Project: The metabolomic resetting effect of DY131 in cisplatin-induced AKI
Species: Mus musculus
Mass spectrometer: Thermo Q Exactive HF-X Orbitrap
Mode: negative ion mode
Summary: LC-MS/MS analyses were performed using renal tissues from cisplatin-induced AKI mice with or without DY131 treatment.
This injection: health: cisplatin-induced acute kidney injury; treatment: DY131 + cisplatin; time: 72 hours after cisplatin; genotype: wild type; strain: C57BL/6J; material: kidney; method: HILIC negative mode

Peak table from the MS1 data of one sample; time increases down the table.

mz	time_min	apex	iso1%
331.139	3.25	1.9e5	-
248.092	3.25	1.3e5	-
230.025	3.25	8.3e4	-
191.978	3.25	6.2e4	-
178.050	3.25	5.0e4	-
137.939	3.27	2.0e5	-
326.110	3.27	1.7e5	-
253.092	3.27	1.4e5	-
157.122	3.27	9.9e4	-
148.039	3.27	8.2e4	-
266.089	3.27	7.3e4	-
82.953	3.27	5.1e4	-
158.909	3.27	4.2e4	-
735.521	3.28	2.8e5	54
371.207	3.28	2.7e5	-
109.039	3.28	1.9e5	-
155.982	3.28	1.2e5	-
376.134	3.28	8.0e4	-
231.969	3.28	4.8e4	-
140.034	3.28	4.6e4	-
605.873	3.28	4.3e4	-
163.017	3.28	3.8e4	-
251.078	3.30	2.5e5	-
197.056	3.30	2.2e5	-
342.094	3.30	1.2e5	-
96.959	3.30	9.4e4	-
210.023	3.30	8.4e4	-
306.058	3.30	8.1e4	-
194.012	3.30	7.3e4	-
180.027	3.31	2.4e5	-
219.038	3.31	2.0e5	-
114.018	3.31	1.6e5	-
85.003	3.31	1.5e5	-
246.080	3.31	1.2e5	-
147.029	3.31	1.0e5	-
88.003	3.31	9.1e4	-
143.107	3.31	8.8e4	-
86.024	3.31	8.6e4	-
685.529	3.31	8.4e4	-
105.018	3.31	7.4e4	-
